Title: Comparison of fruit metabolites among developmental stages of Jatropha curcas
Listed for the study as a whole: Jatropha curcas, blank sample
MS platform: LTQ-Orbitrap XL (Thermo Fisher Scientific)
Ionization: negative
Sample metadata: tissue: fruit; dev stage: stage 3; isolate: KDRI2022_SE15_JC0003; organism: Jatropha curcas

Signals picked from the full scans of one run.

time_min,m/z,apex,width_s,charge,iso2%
6.51,387.102,2.2e5,12,1,-
6.51,387.124,1.9e5,13,1,-
6.51,565.072,1.5e5,13,-,-
6.51,387.086,7.4e4,10,-,-
6.51,387.143,7.2e4,8,-,-
6.54,1413.455,6.4e5,13,-,-
6.54,683.205,4.1e5,10,-,-
6.54,899.279,3.6e5,16,2,-
6.54,1074.327,2.2e5,18,2,-
6.54,729.199,2.1e5,13,1,-
6.54,1416.944,1.8e5,15,-,-
6.54,531.156,1.5e5,7,-,-
6.54,341.097,1.0e5,30,1,-
6.54,1367.957,9.0e4,10,-,-
6.54,746.219,8.2e4,15,-,-
6.54,359.083,6.6e4,7,-,-
6.57,903.193,5.9e5,13,1,59
6.57,1061.316,5.5e5,18,-,-
6.57,563.146,2.8e5,18,1,-
6.57,221.030,2.7e5,23,-,-
6.57,1409.910,2.4e5,7,2,-
6.57,533.134,2.3e5,10,-,-
6.57,433.108,2.2e5,26,-,-
6.57,813.191,2.0e5,7,1,-
6.57,1063.314,1.8e5,18,1,-
6.57,1245.384,1.7e5,7,2,-
6.57,722.201,1.6e5,20,1,-
6.57,341.093,1.4e5,19,1,-
6.57,1115.335,1.4e5,10,-,-
6.57,1417.445,1.2e5,13,-,-
6.57,903.769,1.2e5,15,-,-
6.57,189.040,8.3e4,29,-,-
6.60,701.235,7.9e5,7,-,-
6.60,1032.333,7.8e5,10,1,14
6.60,933.292,6.6e5,8,1,14
6.60,725.681,4.8e5,7,-,-
6.60,896.738,4.5e5,8,2,-
6.60,1067.796,3.9e5,7,2,-
6.60,1238.852,2.9e5,8,2,-
6.60,655.230,2.6e5,7,-,-
6.60,313.041,2.4e5,8,-,-
6.60,726.183,2.1e5,8,-,-
6.60,191.020,2.0e5,8,-,-
6.60,554.623,2.0e5,7,-,-
6.60,1374.448,1.6e5,13,1,-
6.60,471.075,1.4e5,7,-,-
6.60,692.224,1.3e5,13,-,-
6.60,882.741,1.2e5,8,-,-
6.60,604.069,1.2e5,11,-,-
6.60,845.277,1.2e5,8,-,-
6.60,1275.411,9.1e4,6,1,-
6.62,549.166,7.4e5,8,1,-
6.62,591.177,7.0e5,8,1,-
6.62,1217.403,4.0e5,8,1,18
6.62,403.109,3.5e5,6,-,-
6.62,313.114,3.0e5,6,-,-
6.62,327.093,3.0e5,10,-,-
6.62,1110.253,2.7e5,9,1,-
6.62,545.219,1.7e5,6,-,-
6.62,533.150,1.2e5,13,-,-
6.62,518.118,1.2e5,6,-,-
6.62,617.133,1.1e5,6,-,-
6.62,149.009,9.1e4,10,-,-
6.62,935.272,7.7e4,6,-,-
6.65,847.293,2.4e5,8,-,-
6.65,412.146,2.2e5,9,-,-
6.65,593.156,1.7e5,14,-,-
6.65,881.253,1.0e5,14,-,-
6.65,977.766,9.5e4,6,-,-
6.65,783.241,8.8e4,5,-,-
6.67,439.076,3.2e5,21,-,-
6.67,533.184,2.4e5,11,-,-
6.67,191.064,2.2e5,8,-,-
6.67,1105.306,2.0e5,8,1,-
6.67,618.085,1.9e5,9,-,-
6.67,383.134,1.7e5,9,-,-
6.67,525.113,1.5e5,6,-,-
6.67,930.189,1.4e5,8,-,-
6.67,383.104,1.4e5,9,-,-
6.67,1199.392,1.3e5,6,-,-
6.67,867.228,1.3e5,8,-,-
6.67,1379.457,1.2e5,6,-,-
6.67,631.148,9.9e4,12,-,-
6.67,127.040,8.9e4,12,-,-
6.67,191.069,7.7e4,6,-,-
6.70,763.190,4.3e5,9,1,-
6.70,481.096,2.0e5,9,-,-
6.70,369.104,1.6e5,12,-,-
6.70,533.153,1.5e5,9,-,-
6.70,236.077,1.0e5,9,-,-
6.70,174.041,9.6e4,11,-,-
6.70,661.122,8.9e4,12,-,-
6.70,601.137,7.9e4,9,-,-
6.70,578.193,7.0e4,9,-,-
6.72,421.075,7.6e5,9,1,9
6.72,297.082,5.9e5,8,1,-
6.72,237.061,4.2e5,16,1,-
6.72,1021.382,2.4e5,14,1,-
6.72,289.023,1.9e5,12,-,-
6.72,227.032,1.4e5,14,-,-
6.72,405.101,1.3e5,9,-,-
6.72,805.451,1.2e5,12,-,-
6.72,366.104,9.1e4,9,-,-
6.75,105.019,5.8e5,11,-,-
6.75,520.166,5.6e5,8,-,-
6.75,336.093,3.6e5,8,-,-
6.75,447.135,2.6e5,18,-,-
6.75,486.146,2.1e5,8,-,-
6.75,409.075,1.9e5,9,-,-
6.75,503.161,1.8e5,18,-,-
6.75,112.988,1.8e5,9,-,-
6.75,1012.334,1.6e5,6,1,-
6.75,144.030,1.5e5,10,-,-
6.75,319.007,1.4e5,10,-,-
6.75,305.009,8.7e4,11,-,-
6.78,540.165,6.4e5,14,1,-
6.78,411.025,3.6e5,16,1,50
6.78,508.166,2.6e5,6,-,-
6.78,285.082,2.1e5,11,-,-
6.78,658.219,1.4e5,6,-,-
6.78,418.098,1.3e5,6,-,-
6.78,397.098,1.0e5,16,-,-
6.78,677.213,8.1e4,8,-,-
6.80,182.046,7.1e5,8,-,-
6.80,403.109,4.6e5,10,1,-
6.80,524.161,2.7e5,7,-,-
6.80,568.151,2.5e5,8,1,-
6.80,226.035,2.5e5,8,-,-
6.80,362.109,2.5e5,8,-,-
6.80,145.014,2.5e5,23,-,-
6.80,329.072,2.0e5,10,-,-
6.80,275.017,1.6e5,10,-,-
6.80,761.282,1.4e5,10,-,-
6.80,827.265,1.3e5,10,-,-
6.80,485.150,9.6e4,8,-,-
6.80,514.132,7.8e4,8,-,-
6.80,211.082,7.6e4,11,-,-
6.80,665.213,6.6e4,10,-,-
6.83,723.218,3.5e5,8,1,-
6.83,561.077,3.3e5,15,1,56
6.83,615.224,2.7e5,8,1,-
6.83,261.072,2.4e5,7,-,-
6.83,1084.182,2.0e5,10,1,-
6.83,1075.318,1.7e5,8,1,-
6.83,675.161,1.4e5,10,1,-
6.83,589.161,1.4e5,8,-,-
6.83,471.075,1.1e5,15,-,-
6.83,202.072,9.5e4,8,-,-
6.83,321.013,7.3e4,12,-,-
6.83,544.188,7.0e4,7,-,-
6.86,129.019,7.8e5,20,-,-
6.86,215.033,7.3e5,17,1,28
6.86,259.022,6.3e5,14,-,-
6.86,261.019,1.9e5,12,-,-
6.86,425.004,1.3e5,14,-,-
6.86,309.022,1.3e5,14,-,-
6.86,620.018,1.1e5,8,-,-
6.86,427.001,8.9e4,15,-,-
6.86,578.138,8.5e4,10,-,-
6.86,447.008,8.0e4,14,-,-
6.86,919.314,7.8e4,20,1,-
6.86,275.088,7.2e4,7,-,-
6.89,443.014,7.1e5,14,1,71
6.89,236.023,4.8e5,9,-,-
6.89,207.059,4.7e5,19,1,12
6.89,225.057,2.9e5,20,-,-
6.89,697.210,2.7e5,17,1,-
6.89,471.134,2.5e5,20,-,-
6.89,1178.427,1.5e5,22,-,-
6.89,440.928,1.5e5,17,-,-
6.89,438.930,1.4e5,17,-,-
6.89,446.078,9.4e4,14,-,-
6.89,304.112,7.4e4,17,-,-
6.92,515.208,6.7e5,7,1,-
6.92,401.129,6.6e5,9,1,-
6.92,394.107,2.9e5,19,-,-
6.92,659.393,2.7e5,19,1,-
6.92,379.135,2.5e5,7,-,-
6.92,522.201,2.5e5,9,1,-
6.92,365.156,1.6e5,9,-,-
6.92,393.061,1.6e5,7,-,-
6.92,263.088,1.3e5,7,-,-
6.92,442.924,1.2e5,14,-,-
6.92,505.987,1.0e5,20,-,-
6.92,403.019,9.1e4,15,-,-
6.92,271.070,8.8e4,7,-,-
6.95,419.140,5.8e5,7,-,-
6.95,299.061,2.9e5,9,-,-
6.95,365.119,1.9e5,10,-,-
6.95,558.175,1.6e5,7,-,-
6.95,128.959,1.3e5,17,-,-
6.95,251.077,1.2e5,12,-,-
6.95,277.023,9.9e4,15,-,-
6.95,485.198,7.1e4,7,-,-
6.97,442.016,3.9e5,12,-,-
6.97,875.324,3.5e5,19,1,10
6.97,277.032,1.8e5,19,-,-
6.97,419.103,1.4e5,7,-,-
6.97,570.068,1.2e5,15,-,-
6.97,353.108,9.4e4,17,-,-
6.97,307.007,8.0e4,7,-,-
7.00,373.098,5.2e5,9,1,-
7.00,220.046,3.7e5,7,-,-
7.00,181.071,2.4e5,9,-,-
7.00,568.070,1.8e5,15,-,-
7.00,299.098,1.8e5,7,-,-
7.00,103.004,1.5e5,22,-,-
7.00,239.040,1.4e5,7,-,-
7.00,438.097,1.2e5,15,-,-
7.00,179.052,1.2e5,25,-,-
7.00,283.066,7.4e4,14,-,-
7.00,865.295,6.7e4,19,-,-
7.03,112.988,7.5e5,17,-,-
7.03,491.160,7.4e5,9,1,-
7.03,412.985,6.6e5,7,-,-
7.03,357.103,6.3e5,10,1,-
7.03,324.093,2.8e5,7,-,-
7.03,163.025,2.4e5,12,-,-
7.03,683.223,2.3e5,5,-,-
7.03,533.134,2.1e5,9,-,-
7.03,288.986,2.0e5,7,-,-
7.03,653.213,1.9e5,7,-,-
7.03,515.124,1.8e5,7,-,-
7.03,221.030,1.8e5,7,-,-
7.03,1145.684,1.7e5,20,1,-
7.03,593.155,1.7e5,7,-,-
7.03,389.093,1.7e5,5,-,-
7.03,781.223,1.6e5,15,1,-
7.03,461.150,1.5e5,9,-,-
7.03,618.048,1.1e5,10,-,-
7.03,1179.430,1.0e5,15,-,-
7.03,353.072,9.2e4,22,-,-
7.03,249.061,8.0e4,12,-,-
7.06,111.009,5.2e5,22,-,-
7.06,347.025,4.7e5,9,-,-
7.06,142.998,3.0e5,7,-,-
7.06,486.145,3.0e5,5,-,-
7.06,852.269,1.7e5,7,-,-
7.06,539.137,1.6e5,5,-,-
7.06,660.206,1.5e5,10,-,-
7.06,385.098,1.4e5,10,-,-
7.06,533.077,1.3e5,7,-,-
7.06,456.135,1.3e5,5,-,-
7.06,311.098,1.2e5,12,-,-
7.09,457.049,6.5e5,5,-,-
7.09,605.192,6.0e5,5,1,-
7.09,445.119,5.9e5,10,-,-
7.09,177.040,4.7e5,27,-,-
7.09,381.103,4.3e5,7,-,-
7.09,321.082,3.7e5,5,-,-
7.09,721.203,3.2e5,7,1,-
7.09,854.127,3.2e5,7,-,-
7.09,193.071,3.1e5,9,-,-
7.09,662.100,3.1e5,5,-,-
7.09,835.198,3.1e5,5,-,-
7.09,965.260,2.3e5,7,1,-
7.09,239.077,2.0e5,25,-,-
7.09,913.265,1.5e5,15,1,-
7.09,327.093,1.3e5,10,-,-
7.09,665.176,1.3e5,7,-,-
7.09,429.124,1.1e5,9,-,-
7.09,190.035,1.0e5,7,-,-
7.09,295.067,8.1e4,19,-,-
7.09,146.046,8.0e4,17,-,-
7.09,588.073,6.8e4,5,-,-
7.12,173.045,7.7e5,12,-,-
7.12,607.171,7.4e5,7,-,-
7.12,559.150,6.1e5,5,-,-
7.12,480.076,5.2e5,5,-,-
7.12,459.134,3.3e5,7,-,-
7.12,517.140,2.4e5,7,-,-
7.12,133.019,1.8e5,13,-,-
7.12,154.998,1.7e5,22,-,-
7.12,232.046,1.6e5,5,-,-
7.12,133.009,1.6e5,15,-,-
7.12,431.139,1.5e5,14,-,-
7.12,370.098,1.4e5,5,-,-
7.12,841.244,1.3e5,7,-,-
7.12,117.019,1.3e5,10,-,-
7.12,324.057,1.2e5,12,-,-
7.12,133.006,1.2e5,12,-,-
7.12,321.057,1.1e5,7,-,-
7.12,679.192,8.1e4,10,-,-
7.12,798.127,7.6e4,7,-,-
7.12,133.000,6.9e4,12,-,-
7.14,653.032,2.4e5,7,-,-
7.14,275.021,1.9e5,13,-,-
7.14,961.287,7.3e4,7,-,-
7.17,362.996,1.2e5,10,-,-
7.17,132.992,9.7e4,7,-,-
7.17,133.024,8.1e4,19,-,-
7.17,114.998,8.1e4,17,-,-
7.17,133.036,7.8e4,12,-,-
7.17,133.004,7.2e4,25,-,-
7.17,133.027,7.0e4,10,-,-
7.20,439.003,1.2e5,15,-,-
7.20,133.008,1.1e5,13,-,-
7.20,319.947,9.3e4,12,-,-
7.20,133.022,9.2e4,13,-,-
7.23,963.339,7.4e5,51,1,11
7.23,133.017,2.4e5,19,-,-
7.23,290.993,1.5e5,29,-,-
7.23,464.140,1.1e5,10,-,-
7.23,133.007,9.3e4,12,-,-
7.23,649.098,9.1e4,7,-,-
7.23,320.954,7.8e4,20,-,-
7.26,747.409,5.4e5,24,1,10
7.26,225.055,1.6e5,49,-,-
7.26,476.968,8.2e4,15,-,-
7.26,454.975,7.5e4,20,-,-
7.26,423.026,6.8e4,13,-,-
7.29,230.991,2.4e5,24,-,-
7.31,289.017,3.6e5,22,-,-
7.31,225.057,2.8e5,17,-,-
7.31,179.052,1.6e5,17,-,-
7.31,230.981,1.4e5,22,-,-
7.34,246.967,1.3e5,44,-,-
7.40,313.077,5.5e5,53,-,-
7.40,260.965,1.9e5,32,-,-
7.40,494.122,8.4e4,17,-,-
7.43,165.040,3.5e5,43,-,-
7.43,188.056,2.9e5,15,-,-
7.43,316.991,1.9e5,14,-,-
7.43,322.077,9.6e4,17,-,-
7.43,975.340,9.0e4,17,1,-
7.43,279.035,8.0e4,20,-,-
7.43,199.074,7.8e4,14,-,-
7.46,325.077,2.8e5,17,-,-
7.46,377.085,8.3e4,20,-,-
7.48,431.103,1.4e5,22,-,-
7.48,520.078,1.0e5,45,-,-
7.48,487.129,1.0e5,20,-,-
7.48,277.023,9.3e4,14,-,-
7.51,540.128,1.5e5,20,-,-
7.51,919.313,1.5e5,27,1,-
7.51,337.040,8.7e4,17,-,-
7.51,199.075,7.1e4,10,-,-
7.54,690.216,1.2e5,31,1,-
7.57,387.113,4.8e5,38,1,-
7.57,1180.433,8.3e4,53,-,-
7.60,269.051,4.3e5,26,1,-
7.60,135.030,1.4e5,14,-,-
7.60,216.975,1.2e5,41,-,-
7.60,225.049,9.0e4,7,-,-
7.60,225.072,8.7e4,27,-,-
7.63,199.075,7.6e4,26,-,-
7.68,225.056,2.5e5,12,-,-
7.71,225.066,3.8e5,15,1,-
7.77,119.035,7.3e5,78,-,-
7.83,179.043,8.8e4,12,-,-
7.83,439.003,7.4e4,10,-,-
7.88,777.191,6.9e4,10,-,-
7.91,482.122,1.4e5,44,-,-
7.97,321.082,9.3e4,29,-,-
7.97,199.076,8.2e4,14,-,-
8.06,179.052,1.0e5,19,-,-
8.09,309.022,1.2e5,46,-,-
8.12,215.032,6.7e5,55,1,-
8.12,112.985,1.0e5,53,-,-
8.12,699.205,6.7e4,65,-,-
8.15,438.096,1.8e5,56,-,-
8.15,643.171,1.6e5,35,1,-
8.15,446.078,8.5e4,63,-,-
8.15,277.032,7.4e4,42,-,-
8.15,1135.655,7.3e4,60,-,-
8.17,191.056,3.4e5,63,-,-
8.17,530.160,8.6e4,48,-,-
8.17,179.052,8.0e4,12,-,-
8.17,381.103,7.7e4,23,-,-
8.17,386.075,7.4e4,53,-,-
8.17,199.077,6.8e4,20,-,-
8.20,402.025,9.1e4,48,-,-
8.23,549.166,9.6e4,11,-,-
8.26,571.070,1.5e5,49,-,-
8.29,395.011,1.0e5,32,-,-
8.32,522.154,3.2e5,27,1,-
8.32,742.066,2.3e5,25,1,-
8.32,407.045,8.1e4,18,-,-
8.32,220.054,7.3e4,42,-,-
8.35,1178.427,3.7e5,96,1,-
8.35,698.213,2.9e5,56,-,-
8.35,353.108,2.7e5,34,-,-
8.35,393.014,1.5e5,32,-,-
8.35,962.496,1.4e5,49,-,-
8.35,1049.287,1.2e5,58,-,-
8.35,833.356,1.1e5,48,-,-
8.35,179.052,7.4e4,40,-,-
8.35,649.364,6.6e4,25,-,-
8.38,304.112,1.9e5,58,-,-
8.38,171.030,1.6e5,30,-,-
8.44,145.014,6.3e5,37,1,-
8.44,401.021,6.0e5,55,-,-
8.44,400.028,1.4e5,53,-,-
8.44,351.092,7.0e4,25,-,-
8.47,128.959,2.3e5,51,-,-
8.47,217.029,2.0e5,55,-,-
8.47,403.019,8.6e4,55,-,-
8.47,337.077,7.0e4,9,-,-
8.50,1145.683,5.1e5,107,-,-
8.50,225.056,1.4e5,28,-,-
